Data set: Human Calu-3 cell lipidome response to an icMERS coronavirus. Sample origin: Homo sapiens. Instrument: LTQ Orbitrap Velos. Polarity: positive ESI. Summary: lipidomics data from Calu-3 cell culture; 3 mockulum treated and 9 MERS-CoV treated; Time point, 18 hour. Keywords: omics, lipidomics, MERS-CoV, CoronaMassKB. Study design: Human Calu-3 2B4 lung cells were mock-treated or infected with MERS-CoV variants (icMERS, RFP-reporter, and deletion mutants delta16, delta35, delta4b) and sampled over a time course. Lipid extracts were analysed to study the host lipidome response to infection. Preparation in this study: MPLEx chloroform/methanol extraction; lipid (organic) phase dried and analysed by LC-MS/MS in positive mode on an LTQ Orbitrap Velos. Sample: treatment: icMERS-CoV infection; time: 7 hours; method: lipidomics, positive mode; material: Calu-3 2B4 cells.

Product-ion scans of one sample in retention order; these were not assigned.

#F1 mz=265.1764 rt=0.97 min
(58.9930 9)
(85.1080 4)
(109.1233 4)
(111.1378 5)
(113.1500 4)
(128.9087 9)
(135.0217 3)
(153.0975 8)
(177.0942 4)
(206.0768 100)
(207.1354 19)
(219.2390 5)
(222.0531 4)
(223.1447 5)
(223.8384 4)
(229.1829 9)
(247.1633 60)
(248.0953 6)

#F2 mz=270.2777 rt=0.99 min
(88.0904 8)
(114.0507 9)
(121.0381 25)
(129.0419 17)
(130.1031 10)
(136.0427 10)
(137.1055 11)
(141.1663 6)
(145.0679 10)
(149.1877 10)
(151.0992 16)
(157.1109 9)
(184.8828 27)
(198.9482 15)
(207.0465 11)
(211.1532 36)
(224.2275 16)
(226.0770 21)
(235.2261 32)
(244.8350 11)
(252.1895 100)
(254.1143 10)

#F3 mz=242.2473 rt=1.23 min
(71.0565 5)
(73.9956 7)
(84.0166 5)
(104.9177 6)
(107.1400 8)
(140.0749 7)
(150.1440 8)
(162.9800 5)
(168.0758 5)
(184.1127 8)
(185.0127 24)
(197.7670 100)
(198.8164 16)
(199.9917 10)
(201.1776 15)
(201.8895 10)
(207.2511 9)
(214.1462 6)
(218.9205 16)
(220.0759 11)
(224.1210 37)
(225.2548 60)

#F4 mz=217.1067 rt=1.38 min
(95.1093 4)
(111.0186 11)
(129.0812 7)
(129.9657 3)
(154.9999 67)
(157.1116 15)
(157.9958 13)
(173.0535 69)
(176.0164 100)
(189.1201 5)
(196.1358 4)
(199.0883 77)

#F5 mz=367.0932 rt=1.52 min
(165.0342 3)
(169.0752 3)
(187.1715 3)
(191.0081 7)
(237.0725 4)
(241.2577 5)
(243.1390 4)
(254.3196 3)
(265.1764 5)
(307.1401 6)
(308.9902 100)
(323.0010 12)
(331.3640 4)
(340.0695 25)
(341.2324 3)
(349.2462 31)

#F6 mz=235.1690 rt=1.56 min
(82.9373 6)
(97.0554 19)
(121.0678 9)
(139.0985 18)
(149.0949 18)
(161.2099 15)
(162.0672 7)
(163.1258 22)
(167.1066 26)
(173.9417 5)
(176.0210 16)
(177.1293 20)
(179.1190 100)
(189.1603 27)
(191.2051 26)
(193.1365 98)
(193.8807 9)
(218.2262 19)

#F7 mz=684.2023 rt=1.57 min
(266.9309 4)
(340.9877 10)
(355.1495 21)
(429.1035 100)
(445.2598 4)
(499.4932 4)
(500.9030 5)
(508.8606 5)
(546.6431 4)
(559.9949 8)
(598.5979 6)
(624.7567 6)
(625.6863 5)
(626.4529 4)
(640.7621 7)
(647.8671 7)
(660.6941 4)
(665.6179 5)
(666.7231 15)
(667.4005 9)
(670.4897 6)
(673.5931 8)

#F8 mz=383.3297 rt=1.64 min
(111.0940 22)
(157.0843 34)
(159.0013 27)
(161.0903 25)
(162.9960 35)
(175.0978 21)
(185.1678 24)
(191.1940 15)
(247.1317 90)
(251.1019 16)
(265.8635 21)
(271.2340 15)
(282.8663 19)
(298.8120 16)
(320.9451 17)
(322.7976 64)
(327.1250 15)
(347.9220 18)
(356.9625 45)
(365.1817 100)
(366.0349 45)
(374.1910 18)

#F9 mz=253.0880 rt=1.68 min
(59.0823 12)
(95.0788 5)
(99.0229 3)
(108.9546 5)
(127.0458 3)
(147.0660 8)
(157.1600 6)
(162.1883 4)
(164.0263 4)
(165.2134 8)
(169.0752 8)
(174.9458 16)
(177.0240 11)
(193.1389 9)
(197.2206 11)
(207.1416 25)
(211.0736 4)
(211.9206 5)
(217.1326 22)
(223.0078 7)
(235.1398 100)
(236.0807 10)

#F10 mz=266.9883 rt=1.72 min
(95.1342 7)
(121.1409 6)
(123.0807 9)
(134.9579 7)
(151.1386 6)
(153.1729 5)
(158.1530 4)
(169.0520 17)
(171.1583 12)
(178.1781 6)
(179.1382 5)
(193.0818 6)
(208.9755 13)
(211.1308 17)
(218.9166 11)
(221.2226 8)
(225.9883 6)
(231.2089 24)
(239.1675 4)
(248.1403 10)
(249.1765 100)
(250.2414 6)

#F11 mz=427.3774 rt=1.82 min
(111.0329 6)
(128.9584 16)
(185.0517 13)
(269.1725 100)
(287.1312 31)
(297.2740 4)
(315.3028 20)
(344.9948 6)
(367.2076 7)
(401.6989 3)
(409.2983 11)
(410.1951 6)

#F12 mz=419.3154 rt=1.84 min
(127.0898 15)
(148.9799 23)
(275.1383 72)
(276.2528 13)
(293.1267 30)
(309.0190 8)
(319.0633 17)
(337.1395 10)
(358.8715 100)
(359.9588 25)
(362.0184 9)
(374.9804 15)
(376.9542 15)
(378.0777 9)
(378.8549 23)
(383.3182 9)
(384.1873 9)
(392.9641 10)
(393.8950 8)
(396.9018 11)
(401.1914 53)
(402.0050 14)

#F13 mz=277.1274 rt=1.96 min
(107.0497 7)
(109.0820 6)
(123.0707 11)
(149.1867 5)
(151.1706 12)
(159.1111 3)
(177.1522 6)
(193.1508 7)
(201.1658 7)
(202.9767 70)
(204.9632 6)
(213.1149 11)
(217.1226 17)
(221.0896 17)
(235.7438 52)
(236.7501 13)
(241.2606 19)
(249.1976 9)
(253.9567 5)
(254.9490 11)
(259.1757 100)

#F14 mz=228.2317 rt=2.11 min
(108.0299 5)
(109.0844 21)
(168.1408 21)
(170.2130 19)
(175.0864 11)
(186.1956 17)
(186.9909 16)
(192.1339 10)
(193.0243 40)
(201.0094 16)
(210.1220 100)
(211.1470 64)

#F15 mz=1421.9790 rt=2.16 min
(1275.9745 62)
(1359.9998 18)
(1404.0750 100)

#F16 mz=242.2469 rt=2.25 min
(72.0311 7)
(97.0372 9)
(110.1138 7)
(113.1470 17)
(127.9597 13)
(147.1284 10)
(153.1172 17)
(164.0286 30)
(180.1844 13)
(182.1943 23)
(183.1011 52)
(185.0170 10)
(189.2207 23)
(197.8952 62)
(199.0500 25)
(200.0226 13)
(200.9173 35)
(207.2053 7)
(215.1435 22)
(224.1446 69)
(225.1288 100)
(226.1537 35)

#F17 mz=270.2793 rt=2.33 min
(83.1083 9)
(101.9655 5)
(128.8696 16)
(137.1765 8)
(140.0581 10)
(165.1727 5)
(168.1425 5)
(170.1535 8)
(184.9003 31)
(186.1875 15)
(192.0667 11)
(194.1180 21)
(198.1065 12)
(200.1977 4)
(206.1949 7)
(209.1774 3)
(222.2806 4)
(234.2516 22)
(235.1684 13)
(241.1899 12)
(252.2661 81)
(253.2545 100)

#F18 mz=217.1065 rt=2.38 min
(111.0505 7)
(129.1328 7)
(143.0043 3)
(155.0204 62)
(157.0293 21)
(158.0668 20)
(161.1723 7)
(173.0171 58)
(175.9068 100)
(193.9217 3)
(199.0567 51)

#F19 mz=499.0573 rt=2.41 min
(207.8445 25)
(272.3143 18)
(280.8578 16)
(293.2654 18)
(311.2299 25)
(320.8917 12)
(345.9152 12)
(360.8170 13)
(366.1015 66)
(399.2006 22)
(401.1359 33)
(412.2731 14)
(415.1152 13)
(439.1247 19)
(439.9122 17)
(441.4480 14)
(454.9812 16)
(456.4992 16)
(472.9023 18)
(480.9432 100)
(481.9430 72)
(490.3732 33)

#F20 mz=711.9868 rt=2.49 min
(362.9512 13)
(364.1880 4)
(427.1026 16)
(434.1492 3)
(457.8447 4)
(476.9892 85)
(492.9449 62)
(508.9702 17)
(528.0497 4)
(564.0233 5)
(575.9425 9)
(587.9030 11)
(597.0903 3)
(636.2457 5)
(641.4763 3)
(651.1555 8)
(656.4809 7)
(658.1107 61)
(668.1135 3)
(675.9707 100)
(693.4351 10)
(694.2189 17)

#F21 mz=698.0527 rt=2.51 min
(247.0019 8)
(284.1001 9)
(295.1698 9)
(324.3804 8)
(348.9738 9)
(369.3003 6)
(391.1866 10)
(393.1022 100)
(406.3507 7)
(407.0496 6)
(424.8893 6)
(425.9936 16)
(442.1451 6)
(587.1398 11)
(611.1611 10)
(626.6548 5)
(638.2650 7)
(649.1907 6)
(679.3984 6)
(680.3276 30)
(681.3931 8)
(689.9997 14)

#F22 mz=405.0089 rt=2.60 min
(96.9777 43)
(176.9070 4)
(209.0621 5)
(227.0619 5)
(274.9352 96)
(275.9386 3)
(289.0852 4)
(292.9305 37)
(307.0143 100)
(387.2592 4)

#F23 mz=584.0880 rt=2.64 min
(290.1866 23)
(369.0316 18)
(411.2451 20)
(437.0518 25)
(438.1912 28)
(444.9229 21)
(473.1986 20)
(481.2359 20)
(485.8677 38)
(495.7979 23)
(522.0402 22)
(536.4676 42)
(539.5955 58)
(549.3092 26)
(551.3602 19)
(552.3574 40)
(565.3285 55)
(566.2007 100)
(567.2634 65)
(573.4310 31)
(575.3226 47)
(575.9424 86)

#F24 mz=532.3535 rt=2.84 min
(319.1091 4)
(375.1718 100)
(431.2339 90)
(487.2968 33)
(532.3552 5)

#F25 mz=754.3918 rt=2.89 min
(268.0422 100)
(718.2017 3)
(719.5173 9)
(736.4778 12)
(737.4971 32)
(742.8801 4)

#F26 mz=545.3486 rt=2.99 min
(283.3096 8)
(351.3769 7)
(380.2501 7)
(395.3566 13)
(439.2493 10)
(471.2735 11)
(483.2151 7)
(499.2266 10)
(500.1827 8)
(501.3608 7)
(509.4209 11)
(510.2960 15)
(511.7117 8)
(513.3088 7)
(517.2201 9)
(518.8522 8)
(526.4329 12)
(527.4595 100)
(528.3705 47)
(533.5424 10)
(536.2545 25)
(537.0172 48)

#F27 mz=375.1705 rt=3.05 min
(263.0468 46)
(319.1092 100)
(375.1721 59)

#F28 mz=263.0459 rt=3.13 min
(119.9773 10)
(121.0494 6)
(127.0174 4)
(134.9841 4)
(137.0572 5)
(149.1252 10)
(151.0441 6)
(163.1369 5)
(165.1175 6)
(189.1310 8)
(203.2423 7)
(205.1304 7)
(207.2197 5)
(217.2402 19)
(219.2026 6)
(221.2399 6)
(227.2095 12)
(231.1214 7)
(235.1012 11)
(244.1857 11)
(245.1872 100)
(246.2200 13)

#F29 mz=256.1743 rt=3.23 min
(104.9919 15)
(105.9953 9)
(123.0418 8)
(123.1166 9)
(124.0452 12)
(124.1198 6)
(140.1440 9)
(173.0768 7)
(174.0135 44)
(174.1483 13)
(181.0848 12)
(182.0863 28)
(182.1166 12)
(183.1211 12)
(195.9948 8)
(196.1394 9)
(198.1167 10)
(223.0033 4)
(224.1255 100)
(238.1408 10)
(239.1861 7)
(242.8738 5)

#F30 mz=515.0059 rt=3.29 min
(104.9922 31)
(186.9954 100)
(268.9986 51)

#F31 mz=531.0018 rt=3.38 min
(179.1712 17)
(255.2875 15)
(275.2086 18)
(344.3022 14)
(357.1987 13)
(369.3249 17)
(370.1032 13)
(385.1622 13)
(391.2274 23)
(399.2722 17)
(402.0150 16)
(443.2903 25)
(457.3177 42)
(471.3622 13)
(472.2726 17)
(473.1378 22)
(487.1236 36)
(488.0317 23)
(500.5236 30)
(512.4346 32)
(513.4125 100)
(514.2872 20)

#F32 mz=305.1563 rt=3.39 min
(112.0181 57)
(119.0243 7)
(136.9235 6)
(140.9461 7)
(147.9659 9)
(156.1735 11)
(164.1240 8)
(173.9697 8)
(177.0903 14)
(216.1465 7)
(221.2233 9)
(223.0769 9)
(231.0777 13)
(243.0637 11)
(245.8036 42)
(246.8790 36)
(259.1747 12)
(261.0757 47)
(262.0103 14)
(277.3258 7)
(287.0966 100)
(288.2379 14)

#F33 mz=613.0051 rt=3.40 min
(130.0498 12)
(177.0326 58)
(179.0492 10)
(199.0705 13)
(209.0051 12)
(211.0196 16)
(229.9799 20)
(231.0432 100)
(235.0206 32)
(256.0934 6)
(265.0304 8)
(288.0645 11)
(308.0893 7)
(355.0735 99)
(405.0207 6)
(409.0832 26)
(420.9995 9)
(421.0870 5)
(466.1047 8)
(484.1234 8)
(538.1262 16)
(613.0056 6)

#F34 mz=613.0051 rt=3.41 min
(355.0286 32)
(484.1175 100)
(538.1483 4)
(595.2297 19)

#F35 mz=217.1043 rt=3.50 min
(99.0150 4)
(111.1065 8)
(113.0309 10)
(129.0977 7)
(139.0576 4)
(155.0854 72)
(157.0175 6)
(171.0267 9)
(173.0617 100)
(189.1071 6)
(199.1648 97)

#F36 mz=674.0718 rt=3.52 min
(142.0319 8)
(162.9924 24)
(192.9667 41)
(208.9984 6)
(219.9776 42)
(222.9356 32)
(223.9434 6)
(235.9852 21)
(248.9777 6)
(249.0168 28)
(250.0259 6)
(251.0326 22)
(265.9820 7)
(266.9910 26)
(277.0116 100)
(279.0273 15)
(295.0218 21)
(305.9723 5)
(306.9817 7)
(323.0180 89)
(324.0077 7)
(369.0053 8)

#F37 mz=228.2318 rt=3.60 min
(83.0123 4)
(88.0238 21)
(95.1049 12)
(110.0291 6)
(125.0060 3)
(126.0064 21)
(128.0285 7)
(130.1700 4)
(151.1201 9)
(168.0271 15)
(168.9186 86)
(170.1317 58)
(193.2049 13)
(196.2499 10)
(200.0527 3)
(209.1378 7)
(210.2533 100)
(211.1156 84)

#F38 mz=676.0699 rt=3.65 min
(124.8783 5)
(164.9910 9)
(219.9800 7)
(221.9756 14)
(222.9352 5)
(224.9340 19)
(237.9853 7)
(250.9713 6)
(251.0166 10)
(253.0303 9)
(268.9902 5)
(277.0114 28)
(279.0097 100)
(281.0261 16)
(297.0193 15)
(307.9698 8)
(309.3624 5)
(323.0176 25)
(324.9870 13)
(325.0173 91)
(326.0052 13)
(371.0027 28)

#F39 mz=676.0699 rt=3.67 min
(325.0393 11)
(326.1118 7)
(327.0568 3)
(354.1303 3)
(369.0765 13)
(370.1352 7)
(371.0680 100)
(372.0389 5)
(547.2961 4)
(658.1989 7)

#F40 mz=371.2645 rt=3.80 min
(89.0626 5)
(132.9898 14)
(171.0561 100)
(177.0379 13)
(221.0415 4)
(265.1362 4)
(283.1090 7)
(327.2583 5)
(353.2088 8)
(355.0905 5)

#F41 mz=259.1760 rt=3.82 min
(58.9904 100)
(104.1119 6)
(105.0959 4)
(127.0258 3)
(140.0192 14)
(156.1279 3)
(170.0554 3)
(200.1349 3)
(201.0408 15)
(212.1873 5)
(214.1327 3)
(217.2698 4)
(227.0813 15)
(229.2844 5)
(231.2080 4)
(241.1128 33)
(242.0807 16)

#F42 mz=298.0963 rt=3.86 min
(135.9583 100)
(144.9240 6)
(162.9626 17)
(169.0748 4)
(239.1111 3)
(251.1889 15)
(253.1490 5)
(263.2491 5)
(280.1760 12)
(281.2154 16)

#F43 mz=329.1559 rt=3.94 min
(123.0019 14)
(137.0216 24)
(138.0174 4)
(139.0547 4)
(181.0525 18)
(183.0930 28)
(195.0808 22)
(197.0707 44)
(211.1283 5)
(237.1537 3)
(239.1330 6)
(251.1254 3)
(253.1013 8)
(255.1577 100)
(269.2078 10)
(271.2952 5)
(283.2343 4)
(311.2701 14)
(312.3269 7)

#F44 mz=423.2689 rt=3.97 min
(99.0318 10)
(210.1317 11)
(231.1333 9)
(235.1374 8)
(254.1058 13)
(258.2267 12)
(273.2191 12)
(291.3056 12)
(295.2276 14)
(299.1945 7)
(329.2509 22)
(335.3073 27)
(342.4171 9)
(349.3104 18)
(363.2328 40)
(365.3448 38)
(367.2028 7)
(379.2201 22)
(387.4241 9)
(405.3049 100)
(406.2659 29)
(414.9826 91)

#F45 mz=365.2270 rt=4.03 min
(128.9534 3)
(156.1379 4)
(174.1488 100)
(185.0430 5)
(191.0413 3)
(199.9903 10)
(203.0524 11)
(214.0060 11)
(232.1920 6)
(277.1786 4)
(307.1506 9)

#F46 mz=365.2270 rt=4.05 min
(156.1151 6)
(174.0591 100)
(203.1625 5)
(232.2689 12)
(235.1758 4)
(265.0104 5)
(275.3275 4)
(277.2419 9)
(282.9286 4)
(289.1417 4)
(291.2384 5)
(292.1285 6)
(301.1508 6)
(305.2457 6)
(307.2489 13)
(321.2943 6)
(329.2559 16)
(333.2789 6)
(334.2607 9)
(347.1713 63)
(348.1151 8)
(356.8117 17)

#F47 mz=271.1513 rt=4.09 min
(74.1007 42)
(113.0516 7)
(123.0715 13)
(124.9707 8)
(137.0051 16)
(137.9722 8)
(138.9854 53)
(140.0860 10)
(155.1522 5)
(156.0857 72)
(169.0899 4)
(171.0888 4)
(180.1652 6)
(181.1146 18)
(183.0336 14)
(195.1864 4)
(197.0689 100)
(211.1406 10)
(213.1514 5)
(225.1307 36)
(253.1605 30)
(254.3171 24)

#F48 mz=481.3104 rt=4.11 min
(156.9653 6)
(353.3567 4)
(369.2502 11)
(387.2220 11)
(405.3207 15)
(420.4632 3)
(423.2770 11)
(463.2765 10)
(464.5343 26)
(472.8246 100)
(473.4853 28)

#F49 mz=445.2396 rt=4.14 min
(122.9002 7)
(136.9481 15)
(139.0771 5)
(181.0219 35)
(183.0973 10)
(195.0156 76)
(197.0352 6)
(237.1989 10)
(239.1421 16)
(253.0930 79)
(255.1039 13)
(297.1646 10)
(311.1732 43)
(313.1768 55)
(327.3176 7)
(353.2501 5)
(371.2126 100)
(385.3108 18)
(387.2198 7)
(427.3815 6)
(428.4240 7)
(429.1364 37)

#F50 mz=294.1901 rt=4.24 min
(97.0738 4)
(99.0581 6)
(101.0637 12)
(115.0004 4)
(121.0765 6)
(123.0265 18)
(131.0414 5)
(140.1287 4)
(170.1490 8)
(181.1760 9)
(220.2183 8)
(230.9965 28)
(236.1578 32)
(237.1711 4)
(241.2689 9)
(248.2017 4)
(249.0667 5)
(259.2981 21)
(266.2018 4)
(275.2709 6)
(276.1791 82)
(277.1679 100)

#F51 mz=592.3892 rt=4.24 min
(133.0857 11)
(177.1119 3)
(340.0492 14)
(564.1716 100)
(565.1737 24)

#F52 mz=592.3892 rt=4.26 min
(373.0717 3)
(564.1810 16)
(565.3071 4)
(574.5775 14)
(575.4133 100)
(583.3949 13)
(584.1996 6)

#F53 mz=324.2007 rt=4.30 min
(112.0509 64)
(144.1192 43)
(267.1215 94)
(282.0491 46)
(289.1791 74)
(305.2224 55)
(306.2046 100)

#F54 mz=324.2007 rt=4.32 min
(139.0307 5)
(181.0601 10)
(183.0328 5)
(192.1841 5)
(193.1238 17)
(195.1252 5)
(197.1149 5)
(235.1766 10)
(250.2030 6)
(251.3134 14)
(253.1339 9)
(265.2128 16)
(266.2052 11)
(267.2677 29)
(281.1975 5)
(282.3288 6)
(288.2173 11)
(289.1775 25)
(292.2108 11)
(296.1896 8)
(306.1352 100)
(307.2726 46)

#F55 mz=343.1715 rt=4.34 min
(122.9800 14)
(136.9866 11)
(137.9482 4)
(181.0764 20)
(183.0792 6)
(195.0026 24)
(197.0030 15)
(211.0218 12)
(213.1647 4)
(237.1201 3)
(255.0735 100)
(269.0481 28)
(325.1966 13)
(326.2872 6)

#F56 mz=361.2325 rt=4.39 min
(174.1149 11)
(183.1423 10)
(189.0795 10)
(213.9987 70)
(220.9409 9)
(233.1440 13)
(245.0889 10)
(271.1591 31)
(273.0767 21)
(280.2878 10)
(285.1562 10)
(287.1434 24)
(296.1613 10)
(297.1813 13)
(298.0843 10)
(300.9560 21)
(303.2728 16)
(315.1905 36)
(316.2156 21)
(329.2372 13)
(343.1689 100)
(344.1866 15)

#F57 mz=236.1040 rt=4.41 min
(124.0094 4)
(138.0214 100)
(139.0260 6)
(154.0863 4)
(159.0263 70)
(163.1221 4)
(166.1618 4)
(175.1559 3)
(176.1500 6)
(177.1222 4)
(178.0307 7)
(189.2446 5)
(190.1317 4)
(193.1844 6)
(194.0383 5)
(204.1398 3)
(208.1752 8)
(217.1099 5)
(218.1117 44)
(219.1450 30)

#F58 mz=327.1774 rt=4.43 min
(123.0063 27)
(136.9823 16)
(174.9662 9)
(181.0843 48)
(183.0851 16)
(193.0515 10)
(194.9933 77)
(197.0350 32)
(209.1293 15)
(211.1071 15)
(213.0980 9)
(221.1668 12)
(239.1060 43)
(250.9532 65)
(253.0679 94)
(255.0923 11)
(267.0778 100)
(269.1463 19)
(283.1307 12)
(291.1655 13)
(309.1716 75)
(310.1909 18)

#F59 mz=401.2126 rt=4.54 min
(123.0084 5)
(136.9598 7)
(139.0497 4)
(181.0226 27)
(183.1347 3)
(195.0824 46)
(197.1398 6)
(211.1007 6)
(237.1467 5)
(239.1510 12)
(253.1902 28)
(255.0962 21)
(269.1334 19)
(295.2481 5)
(313.1692 100)
(327.2184 44)
(341.2112 11)
(355.2097 9)
(365.3345 4)
(369.3495 4)
(383.3102 13)
(384.2657 5)

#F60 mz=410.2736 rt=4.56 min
(115.0532 13)
(123.0795 18)
(141.0502 14)
(148.0927 12)
(181.1450 21)
(195.2136 15)
(279.2137 19)
(283.2285 15)
(289.2945 26)
(293.1949 16)
(295.3143 30)
(321.3578 20)
(323.3552 13)
(329.2775 39)
(347.2407 30)
(350.1165 25)
(351.2704 19)
(353.0002 67)
(364.2632 16)
(365.2399 29)
(392.3672 100)
(393.4746 45)
